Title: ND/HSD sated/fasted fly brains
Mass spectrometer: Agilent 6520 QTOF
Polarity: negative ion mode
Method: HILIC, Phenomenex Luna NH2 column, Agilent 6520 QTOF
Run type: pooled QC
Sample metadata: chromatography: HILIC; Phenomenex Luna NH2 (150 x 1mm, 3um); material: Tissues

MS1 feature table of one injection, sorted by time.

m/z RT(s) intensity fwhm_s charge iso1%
255.091 140 1.3e3 10 - -
219.175 140 1.1e3 30 - -
120.038 142 8.9e2 10 - -
225.059 142 8.1e2 15 - -
270.879 142 7.8e2 29 - -
340.234 143 2.6e3 23 - -
391.205 145 2.2e3 12 - -
168.962 145 1.5e3 14 - -
379.216 145 1.5e3 12 - -
362.207 145 1.3e3 9 - -
333.236 145 1.1e3 9 - -
277.230 145 1.1e3 7 - -
389.256 145 9.1e2 12 - -
393.215 146 2.5e3 14 - -
364.222 146 1.9e3 17 - -
313.258 146 1.1e3 14 - -
149.005 146 9.2e2 16 - -
261.062 146 8.8e2 19 - -
350.241 147 2.6e3 18 - -
178.088 147 2.5e3 14 - -
123.011 147 1.9e3 24 - -
265.111 147 1.5e3 8 - -
115.076 147 1.4e3 39 - -
350.298 147 1.2e3 7 - -
150.982 147 1.1e3 8 - -
380.219 147 1.1e3 27 - -
375.204 147 1.0e3 9 - -
352.243 147 9.2e2 34 - -
253.030 147 9.0e2 7 - -
201.125 147 8.3e2 15 - -
256.240 147 7.5e2 23 - -
174.955 148 1.7e3 13 - -
199.150 149 2.7e3 7 - -
1033.988 149 2.7e3 19 - -
1015.984 149 2.3e3 18 - -
186.973 149 2.3e3 33 - -
958.972 149 1.9e3 17 - -
232.923 149 1.6e3 12 - -
727.992 149 1.5e3 20 1 27
135.047 149 1.4e3 16 - -
324.226 149 1.0e3 11 - -
395.212 149 8.1e2 7 - -
315.268 149 7.3e2 11 - -
402.314 149 7.3e2 4 - -
178.086 150 2.6e3 22 - -
159.082 150 1.2e3 12 - -
1031.979 150 1.0e3 19 1 36
524.276 150 8.3e2 16 - -
319.148 150 7.3e2 10 - -
328.249 151 1.9e3 15 - -
267.106 151 9.5e2 7 - -
258.921 151 9.2e2 9 - -
256.235 151 8.2e2 10 - -
580.336 151 7.6e2 6 - -
336.898 151 7.5e2 17 - -
283.273 152 2.7e3 6 - -
482.326 152 2.5e3 9 - -
155.947 152 1.6e3 12 - -
969.000 152 1.2e3 15 - -
237.099 152 9.2e2 8 - -
129.092 152 8.5e2 31 - -
120.040 152 8.5e2 10 - -
326.234 152 8.0e2 5 - -
1002.921 153 2.2e3 23 - -
1000.925 153 2.2e3 26 - -
211.133 153 1.7e3 13 - -
370.253 153 1.3e3 12 - -
121.029 153 1.1e3 12 - -
156.945 153 1.0e3 7 - -
940.004 153 9.4e2 18 - -
165.044 153 8.1e2 10 - -
1042.042 153 8.0e2 30 - -
369.242 154 2.7e3 7 - -
212.073 154 1.6e3 22 - -
161.028 154 8.5e2 13 - -
855.981 154 8.0e2 15 - -
848.604 156 1.7e3 8 - -
823.577 156 8.0e2 5 - -
854.551 156 7.6e2 13 - -
766.521 157 1.3e3 10 1 52
673.477 157 1.2e3 10 - -
698.482 157 9.9e2 17 - -
768.540 157 9.9e2 6 - -
828.572 157 9.7e2 6 1 51
832.593 157 9.4e2 7 1 52
802.562 157 8.9e2 7 - -
136.014 157 8.0e2 12 - -
838.560 158 1.7e3 7 - -
764.536 158 1.6e3 5 1 52
804.570 158 1.2e3 7 1 54
812.545 158 1.2e3 7 1 62
762.529 158 1.1e3 7 1 50
852.535 158 9.3e2 9 1 53
756.568 159 1.2e3 4 - -
283.119 159 9.1e2 7 - -
698.496 159 8.8e2 10 - -
283.116 160 1.3e3 8 - -
401.300 160 1.2e3 7 - -
230.094 160 1.1e3 16 - -
435.248 161 2.5e3 7 1 36
504.309 161 2.0e3 5 1 41
614.311 161 1.8e3 7 1 43
616.327 161 1.8e3 6 1 37
590.313 161 1.8e3 5 - -
506.324 161 1.2e3 7 - -
455.215 161 1.1e3 7 - -
457.233 161 9.7e2 6 - -
459.250 161 8.0e2 6 - -
695.459 161 7.5e2 5 1 59
478.294 162 2.1e3 6 1 35
409.233 162 2.1e3 6 - -
528.289 162 2.0e3 7 - -
526.312 162 1.8e3 4 - -
588.298 162 1.7e3 6 1 41
480.306 162 1.7e3 5 - -
279.244 162 1.4e3 10 - -
530.295 162 1.3e3 6 - -
133.053 162 8.9e2 6 - -
445.189 163 1.5e3 12 - -
487.338 163 7.8e2 10 - -
121.031 164 1.1e3 15 - -
373.115 164 1.0e3 9 - -
718.524 164 8.0e2 14 - -
687.543 165 1.3e3 13 - -
349.068 165 1.2e3 5 - -
346.174 165 1.2e3 4 - -
174.954 166 1.1e3 11 - -
784.497 166 9.6e2 13 1 49
194.080 166 9.5e2 10 - -
624.562 167 1.0e3 15 - -
623.572 167 1.0e3 12 - -
192.902 167 9.7e2 48 - -
94.980 167 8.2e2 7 - -
437.342 168 1.8e3 6 1 34
270.880 168 1.2e3 19 - -
254.904 169 8.7e2 21 - -
810.543 169 8.6e2 4 - -
824.516 172 1.4e3 10 - -
826.517 172 1.0e3 15 1 58
748.548 172 8.7e2 11 - -
766.536 172 8.1e2 7 1 51
253.217 173 1.2e3 8 - -
752.547 173 1.2e3 6 - -
762.508 173 9.0e2 7 - -
676.526 174 1.4e3 7 - -
797.507 174 1.2e3 7 - -
696.493 174 7.3e2 6 - -
713.812 174 7.2e2 4 - -
674.510 175 1.9e3 7 - -
798.501 175 1.4e3 12 1 40
684.460 175 1.1e3 6 - -
796.481 175 1.0e3 12 - -
822.495 175 9.6e2 8 1 59
111.019 175 7.5e2 18 - -
802.495 175 7.4e2 13 - -
662.475 176 2.0e3 7 1 36
691.977 177 2.5e3 5 - -
194.937 177 1.6e3 6 - -
794.010 177 1.4e3 4 - -
232.921 177 1.3e3 38 - -
120.039 177 1.2e3 14 - -
695.312 179 2.6e3 13 1 36
635.409 180 2.4e3 7 1 56
176.984 180 1.2e3 51 - -
210.912 181 1.3e3 43 - -
192.900 181 7.5e2 10 - -
278.248 182 1.9e3 21 - -
199.168 182 1.0e3 18 - -
151.056 182 9.2e2 9 - -
176.926 182 7.8e2 15 - -
193.058 183 1.2e3 15 - -
156.947 183 1.0e3 34 - -
270.882 183 1.0e3 6 - -
134.972 183 9.8e2 24 - -
150.933 184 1.0e3 19 - -
243.062 184 7.3e2 5 - -
152.932 184 7.3e2 24 - -
611.397 185 7.7e2 11 1 52
709.526 186 1.5e3 12 1 50
609.381 188 1.0e3 7 1 45
266.090 190 7.7e2 17 - -
151.059 191 1.3e3 26 - -
697.469 191 7.7e2 13 - -
247.055 191 7.7e2 6 - -
681.497 192 1.5e3 14 - -
697.292 192 7.8e2 16 - -
208.071 193 1.1e3 30 - -
270.882 193 9.1e2 7 - -
134.047 194 2.6e3 28 - -
527.303 195 1.0e3 11 1 45
653.463 195 9.7e2 17 1 40
199.170 195 7.9e2 7 - -
713.497 196 1.4e3 47 - -
677.521 197 1.2e3 11 1 37
326.110 197 1.0e3 31 - -
302.064 198 1.3e3 19 - -
1001.246 198 9.4e2 10 1 66
596.333 199 1.6e3 11 1 45
336.898 199 9.9e2 52 - -
675.505 199 8.5e2 9 - -
695.306 199 7.4e2 7 - -
603.451 200 1.5e3 11 - -
494.360 200 1.3e3 13 1 42
193.055 200 1.0e3 6 - -
171.135 200 9.6e2 11 - -
349.244 200 7.4e2 12 - -
243.062 201 1.5e3 27 - -
691.977 202 2.3e3 4 - -
611.486 202 1.1e3 10 1 49
279.039 203 1.7e3 32 - -
281.031 203 1.0e3 9 - -
814.586 203 8.3e2 16 1 66
506.325 203 7.8e2 11 - -
134.974 205 7.3e2 3 - -
737.586 207 7.8e2 16 - -
518.262 208 7.5e2 19 - -
283.264 209 2.0e3 27 1 24
760.547 209 1.3e3 12 - -
1002.927 209 1.1e3 7 - -
282.253 209 9.9e2 6 - -
836.430 209 7.7e2 10 - -
538.260 209 7.6e2 14 - -
691.971 210 1.6e3 12 - -
502.289 210 1.4e3 13 - -
794.008 210 8.7e2 5 2 121
578.254 210 8.1e2 14 - -
1031.975 210 7.7e2 15 - -
247.049 211 1.1e3 23 - -
633.486 211 7.7e2 8 - -
594.228 211 7.6e2 5 - -
516.248 212 1.1e3 11 - -
767.520 213 1.7e3 11 1 75
176.045 213 1.5e3 34 - -
536.249 213 1.3e3 17 - -
794.495 213 1.1e3 9 1 51
282.258 213 9.1e2 9 - -
501.281 213 8.3e2 12 - -
560.293 214 8.3e2 13 1 46
816.568 214 7.7e2 21 - -
534.241 215 1.2e3 17 - -
208.935 215 8.7e2 14 - -
280.261 216 2.3e3 23 - -
490.276 216 1.3e3 12 - -
514.237 216 1.1e3 17 - -
490.352 216 1.0e3 10 - -
196.038 216 1.0e3 22 - -
281.036 216 7.5e2 7 - -
953.559 216 7.2e2 8 1 49
788.974 217 2.4e3 14 1 27
558.279 217 1.0e3 8 - -
496.246 217 8.1e2 19 - -
464.280 218 1.3e3 16 - -
113.024 218 7.8e2 21 - -
929.559 218 7.2e2 8 - -
545.470 219 7.5e2 15 - -
356.135 220 1.9e3 46 1 23
392.111 220 1.1e3 27 - -
818.575 220 7.3e2 20 - -
472.244 221 1.9e3 15 - -
496.241 221 8.7e2 10 - -
733.593 221 7.6e2 16 - -
550.217 221 7.3e2 14 - -
349.241 222 2.4e3 13 - -
253.217 222 2.2e3 15 - -
756.578 222 9.7e2 31 - -
277.217 222 9.1e2 17 - -
508.222 222 7.4e2 16 - -
820.396 223 1.1e3 12 1 50
1030.012 223 9.8e2 78 - -
691.971 223 8.9e2 8 - -
365.235 224 2.4e3 12 - -
409.265 224 1.9e3 15 1 38
732.586 225 1.6e3 18 - -
705.559 225 1.1e3 20 - -
704.558 226 2.2e3 17 1 43
173.959 226 1.3e3 12 - -
654.305 226 1.1e3 16 - -
247.045 226 1.1e3 21 - -
352.223 226 9.8e2 7 - -
439.273 227 2.8e3 16 1 31
479.481 227 1.9e3 14 1 44
729.357 227 8.0e2 15 - -
424.244 228 2.0e3 14 - -
483.300 228 1.8e3 18 1 30
280.265 228 1.7e3 21 - -
232.923 228 1.7e3 55 - -
281.255 228 9.4e2 17 - -
216.035 228 9.3e2 20 - -
729.347 228 8.8e2 9 - -
437.256 228 8.1e2 10 - -
653.300 229 2.6e3 18 - -
177.040 229 1.0e3 36 - -
527.324 229 1.0e3 18 1 39
151.060 230 1.5e3 39 - -
383.236 230 1.1e3 13 - -
984.000 231 1.2e3 19 - -
569.266 231 7.5e2 11 - -
659.248 233 1.7e3 16 1 45
121.029 233 8.7e2 32 - -
493.465 233 7.5e2 8 - -
352.222 234 9.0e2 7 - -
513.309 235 2.5e3 17 1 32
736.489 235 8.5e2 21 - -
775.543 236 1.8e3 17 1 37
557.335 236 1.3e3 15 1 38
210.918 236 1.0e3 46 - -
601.363 236 7.4e2 16 - -
242.076 237 1.5e3 32 - -
470.285 237 1.2e3 17 - -
233.043 237 7.6e2 9 - -
437.435 238 2.1e3 12 - -
199.170 238 1.0e3 18 - -
250.144 239 1.3e3 15 - -
377.235 239 1.2e3 17 1 32
152.932 239 7.6e2 35 - -
194.939 240 1.6e3 78 - -
270.880 240 9.0e2 27 - -
377.087 240 7.9e2 13 - -
722.498 240 7.4e2 12 - -
768.487 241 1.9e3 10 - -
465.435 241 1.8e3 12 - -
410.406 241 1.1e3 17 - -
543.319 241 1.1e3 17 - -
235.180 241 9.7e2 49 - -
208.070 242 1.5e3 45 - -
467.143 242 1.4e3 13 1 32
368.976 242 1.2e3 16 - -
421.403 243 1.9e3 25 1 34
442.255 243 1.7e3 14 - -
411.385 243 1.5e3 10 1 30
186.973 243 9.3e2 7 - -
455.268 244 2.4e3 21 1 35
499.292 244 2.0e3 11 - -
113.024 244 1.9e3 73 - -
573.330 244 1.1e3 22 - -
134.046 244 9.5e2 27 - -
143.034 244 9.5e2 31 - -
363.218 244 8.6e2 10 - -
661.519 244 7.2e2 16 - -
529.305 245 1.8e3 16 - -
95.014 246 7.4e2 12 - -
210.917 247 1.1e3 17 - -
382.376 248 1.8e3 16 - -
419.388 248 9.0e2 16 - -
283.029 248 8.6e2 71 - -
499.295 249 1.4e3 8 - -
193.054 249 1.3e3 30 - -
361.007 249 1.2e3 20 - -
150.934 249 1.1e3 33 - -
411.381 249 1.1e3 8 - -
513.165 249 8.5e2 22 - -
85.030 249 8.3e2 19 - -
280.166 250 1.7e3 17 - -
216.036 250 1.5e3 37 - -
212.074 250 8.6e2 10 - -
383.355 252 2.3e3 16 1 25
437.401 252 1.7e3 12 - -
440.110 252 8.0e2 9 - -
465.312 253 9.1e2 6 - -
424.419 253 8.6e2 8 - -
439.381 253 7.9e2 14 - -
176.928 253 7.8e2 28 - -
285.045 253 7.7e2 29 - -
547.421 254 1.2e3 17 - -
227.201 254 9.0e2 49 - -
425.363 254 8.4e2 19 - -
121.030 255 1.7e3 27 - -
1031.979 255 8.4e2 21 - -
463.345 256 1.2e3 14 - -
607.264 256 1.0e3 13 - -
367.105 256 9.3e2 15 - -
391.210 256 8.8e2 9 - -
268.148 258 1.1e3 14 - -
192.902 259 8.2e2 53 - -
717.523 260 1.4e3 36 - -
365.342 261 2.3e3 17 - -
667.302 261 1.2e3 21 - -
501.147 261 8.3e2 16 - -
477.164 262 1.3e3 20 - -
361.009 262 8.3e2 10 - -
432.279 262 7.4e2 13 - -
199.172 263 8.2e2 9 - -
184.016 264 8.8e2 22 - -
233.045 265 8.0e2 21 - -
337.197 266 1.2e3 8 - -
367.111 266 8.8e2 6 - -
519.388 268 1.2e3 14 - -
718.524 268 7.3e2 22 - -
653.290 269 1.6e3 23 1 43
208.072 269 1.3e3 13 - -
101.024 271 9.2e2 28 - -
89.025 273 2.1e3 70 - -
310.156 273 1.8e3 13 - -
367.106 274 9.7e2 22 - -
337.312 275 1.6e3 15 1 28
291.198 275 8.0e2 11 - -
455.234 276 8.8e2 19 - -
450.134 277 1.1e3 20 - -
323.175 278 1.6e3 13 - -
471.117 279 1.6e3 23 1 40
